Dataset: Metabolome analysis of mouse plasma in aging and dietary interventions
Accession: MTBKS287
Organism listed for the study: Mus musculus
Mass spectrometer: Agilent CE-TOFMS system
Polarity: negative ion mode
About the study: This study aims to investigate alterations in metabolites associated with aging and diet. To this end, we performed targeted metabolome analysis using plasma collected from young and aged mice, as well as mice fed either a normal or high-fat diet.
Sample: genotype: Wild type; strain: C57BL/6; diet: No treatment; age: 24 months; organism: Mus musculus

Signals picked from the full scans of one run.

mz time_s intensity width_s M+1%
123.989 1577 1.8e3 10 -
60.396 1578 4.7e3 5 -
121.240 1578 2.1e3 7 -
92.291 1578 3.5e3 8 -
92.441 1578 2.4e3 5 -
118.489 1578 1.8e3 7 -
92.313 1579 3.2e3 11 -
194.983 1579 2.5e3 6 -
65.998 1580 1.5e3 5 -
92.688 1580 1.4e3 4 -
106.021 1581 1.8e3 13 -
61.591 1581 1.7e3 8 -
61.765 1581 1.5e3 6 -
72.994 1581 1.4e3 60 -
120.574 1582 3.5e3 7 -
122.041 1582 2.5e3 5 -
61.819 1582 1.4e3 3 -
58.709 1582 4.1e3 7 -
58.686 1583 4.2e3 7 -
58.731 1583 4.2e3 6 -
92.548 1583 1.9e3 5 -
144.995 1584 2.2e3 20 -
91.037 1584 2.2e3 6 -
120.172 1585 7.0e3 3 -
61.509 1585 1.9e3 12 -
61.372 1585 1.9e3 4 -
92.161 1586 1.0e4 12 -
61.682 1586 1.6e3 3 -
119.923 1586 6.8e3 4 -
60.541 1586 3.6e3 3 -
61.190 1587 2.2e3 8 -
120.932 1588 2.5e3 7 -
121.605 1588 1.6e3 11 -
59.940 1588 7.9e3 8 -
120.325 1588 4.7e3 7 -
120.587 1588 3.6e3 4 -
58.842 1589 4.4e3 9 -
58.865 1589 4.2e3 5 -
120.243 1590 5.6e3 4 -
60.432 1590 4.3e3 6 -
123.993 1590 1.9e3 17 -
92.447 1590 2.5e3 6 -
77.023 1590 1.6e3 17 -
118.273 1591 1.9e3 7 -
123.988 1591 1.7e3 9 -
60.202 1592 6.4e3 3 -
59.918 1592 7.8e3 5 -
120.415 1592 4.2e3 4 -
60.958 1592 2.5e3 4 -
61.381 1592 1.9e3 6 -
194.984 1593 2.7e3 4 -
120.939 1593 2.4e3 5 -
118.330 1593 2.1e3 4 -
60.464 1594 4.3e3 7 -
60.872 1594 2.7e3 11 -
121.823 1594 1.4e3 8 -
61.194 1595 2.4e3 5 -
61.664 1595 1.7e3 13 -
61.217 1596 2.3e3 5 -
117.971 1596 1.7e3 8 -
118.806 1596 1.6e3 7 -
61.719 1596 1.5e3 7 -
59.886 1596 8.6e3 7 -
120.173 1596 7.2e3 10 -
89.024 1597 1.5e3 16 -
144.991 1598 2.2e3 8 -
118.337 1598 1.9e3 7 -
94.991 1598 1.8e3 49 -
120.498 1598 3.9e3 3 -
92.246 1598 3.8e3 7 -
121.419 1598 1.8e3 5 -
121.752 1598 1.5e3 8 -
60.491 1599 4.2e3 6 -
60.297 1601 5.3e3 6 -
58.789 1602 4.2e3 7 -
92.430 1602 2.5e3 7 -
194.988 1602 2.5e3 8 -
61.728 1602 1.6e3 3 -
682.020 1602 1.5e3 6 -
61.600 1604 1.7e3 4 -
61.746 1604 1.5e3 6 -
120.210 1604 5.9e3 5 -
60.668 1604 3.3e3 7 -
92.336 1605 3.3e3 11 -
92.313 1605 3.2e3 6 -
106.021 1605 1.9e3 5 -
118.685 1605 1.7e3 5 -
61.554 1605 1.6e3 6 -
121.586 1605 1.6e3 7 -
60.459 1606 4.2e3 10 -
120.511 1606 3.7e3 5 -
60.184 1607 6.7e3 49 -
60.256 1607 5.7e3 5 -
60.374 1607 4.8e3 5 -
92.268 1607 3.7e3 4 -
61.280 1607 2.2e3 5 -
60.881 1608 2.7e3 7 -
121.278 1608 2.1e3 14 -
60.763 1609 2.9e3 7 -
118.666 1609 1.7e3 6 -
120.172 1610 7.1e3 11 -
120.319 1610 4.9e3 5 -
61.760 1610 1.4e3 6 -
118.514 1610 1.9e3 6 -
123.990 1610 1.6e3 9 -
59.931 1612 7.7e3 8 -
60.292 1612 5.4e3 4 -
120.190 1612 7.1e3 7 -
60.446 1612 4.4e3 4 -
60.247 1613 5.8e3 5 -
60.963 1613 2.3e3 4 -
91.036 1613 1.5e3 5 -
60.166 1614 6.9e3 11 -
120.510 1614 3.9e3 6 -
60.545 1614 3.8e3 3 -
134.043 1614 3.0e3 53 -
92.313 1615 3.4e3 4 -
682.024 1615 1.6e3 68 53
124.039 1615 1.6e3 11 -
64.989 1615 1.4e3 15 -
61.089 1616 3.2e3 9 -
94.991 1616 1.7e3 7 -
118.577 1617 1.9e3 4 -
121.598 1617 1.6e3 5 -
60.446 1619 4.5e3 5 -
118.932 1619 1.8e3 7 -
121.791 1619 1.4e3 5 -
118.691 1620 1.6e3 8 -
60.116 1620 9.0e3 5 -
61.117 1620 2.7e3 5 -
123.985 1620 1.4e3 5 -
118.926 1622 1.8e3 4 -
92.224 1622 4.2e3 3 -
120.408 1623 4.2e3 6 -
118.958 1623 1.6e3 7 -
62.028 1624 2.4e3 5 -
121.765 1624 1.5e3 8 -
89.023 1624 1.4e3 20 -
60.826 1624 2.8e3 7 -
60.854 1626 2.7e3 5 -
60.166 1626 6.6e3 6 -
121.829 1626 1.3e3 6 -
61.089 1627 3.1e3 4 -
61.253 1627 2.4e3 5 -
92.291 1628 3.6e3 5 -
92.643 1628 1.5e3 5 -
120.536 1628 3.6e3 5 -
61.326 1628 2.0e3 9 -
120.894 1630 2.5e3 7 -
60.391 1631 4.7e3 8 -
58.865 1631 4.0e3 9 -
60.636 1631 3.3e3 5 -
122.036 1631 2.4e3 5 -
120.204 1632 5.9e3 5 -
120.313 1632 5.0e3 4 -
92.268 1632 3.6e3 7 -
92.313 1632 3.2e3 16 -
144.995 1632 2.2e3 14 -
92.447 1632 2.4e3 3 -
61.454 1632 1.9e3 9 -
118.261 1632 1.9e3 6 -
118.933 1632 1.8e3 7 -
118.894 1632 1.5e3 3 -
65.998 1632 1.5e3 29 -
61.244 1633 2.2e3 5 -
120.274 1634 5.3e3 7 -
120.172 1634 7.1e3 18 -
106.021 1634 1.7e3 19 -
60.129 1635 9.0e3 4 -
60.166 1635 6.7e3 6 -
60.401 1635 4.8e3 6 -
58.638 1635 3.9e3 5 -
58.558 1635 3.0e3 6 -
61.500 1635 1.8e3 9 -
61.536 1636 1.7e3 7 -
58.798 1636 4.4e3 3 -
92.537 1636 1.9e3 7 -
157.038 1637 5.4e3 30 -
118.084 1638 2.0e3 9 -
118.774 1638 1.5e3 5 -
92.643 1638 1.4e3 7 -
60.718 1639 3.2e3 7 -
61.190 1639 2.3e3 7 -
118.122 1639 1.8e3 5 -
58.967 1640 4.4e3 5 -
120.306 1640 5.0e3 6 -
58.633 1640 3.9e3 4 -
118.147 1640 1.9e3 5 -
61.856 1640 1.4e3 6 -
60.491 1642 4.0e3 11 -
60.668 1642 3.5e3 4 -
94.991 1642 1.4e3 3 -
144.991 1642 2.5e3 22 -
120.484 1643 4.0e3 6 -
118.933 1644 1.7e3 7 -
120.173 1645 7.0e3 9 -
61.431 1645 1.8e3 4 -
60.202 1646 6.2e3 5 -
60.419 1646 4.3e3 5 -
60.446 1646 4.2e3 8 -
134.044 1646 2.7e3 21 -
118.375 1646 2.0e3 5 -
61.317 1646 2.1e3 8 -
123.994 1647 2.0e3 9 -
58.802 1648 4.3e3 6 -
92.229 1648 4.0e3 5 -
60.745 1648 2.9e3 6 -
144.995 1648 2.2e3 7 -
92.671 1648 1.5e3 11 -
120.517 1648 3.7e3 5 -
124.035 1649 1.6e3 11 -
61.837 1649 1.5e3 7 -
61.884 1649 1.4e3 5 -
120.210 1651 6.1e3 7 -
62.028 1651 2.2e3 5 -
118.641 1651 1.8e3 7 -
119.981 1652 6.2e3 7 -
60.953 1652 2.5e3 5 -
60.129 1652 8.8e3 5 -
58.616 1652 3.6e3 7 -
92.504 1652 1.9e3 5 -
59.914 1653 8.2e3 6 -
58.740 1653 4.2e3 7 -
144.991 1653 2.4e3 9 -
61.090 1654 3.1e3 15 -
118.185 1654 2.0e3 4 -
121.374 1654 1.9e3 6 -
60.899 1655 2.7e3 9 -
144.995 1655 2.3e3 7 -
60.166 1656 6.8e3 17 -
120.447 1656 4.0e3 5 -
118.337 1657 1.9e3 6 -
62.030 1658 2.4e3 11 -
118.927 1658 1.8e3 9 -
124.040 1658 1.4e3 6 -
60.229 1659 5.9e3 4 -
58.909 1660 4.2e3 5 -
120.664 1660 3.2e3 11 -
120.772 1660 2.7e3 5 -
121.381 1660 1.9e3 8 -
60.184 1660 6.7e3 5 -
60.641 1660 3.3e3 7 -
120.741 1660 3.0e3 3 -
144.991 1660 2.3e3 3 -
60.564 1661 3.6e3 4 -
94.996 1661 1.6e3 6 -
120.389 1662 4.4e3 5 -
120.881 1662 2.6e3 13 -
120.222 1662 5.9e3 7 -
58.580 1662 3.3e3 5 -
94.992 1662 1.7e3 25 -
92.162 1663 5.8e3 13 -
106.025 1663 1.6e3 4 -
61.299 1664 2.2e3 5 -
144.995 1664 2.1e3 7 -
123.992 1664 1.9e3 27 -
65.999 1666 1.4e3 12 -
121.265 1668 2.2e3 5 -
61.911 1668 1.6e3 9 -
120.173 1670 7.1e3 11 -
118.933 1670 1.8e3 9 -
121.823 1670 1.3e3 4 -
61.545 1672 1.7e3 13 -
94.995 1673 1.4e3 7 -
61.208 1673 2.2e3 9 -
92.313 1674 3.2e3 6 -
118.457 1674 2.0e3 5 -
118.742 1675 1.7e3 5 -
118.843 1675 1.6e3 6 -
121.310 1675 2.1e3 4 -
118.927 1675 1.7e3 5 -
118.059 1676 1.8e3 11 -
121.727 1677 1.5e3 3 -
118.615 1677 1.9e3 5 -
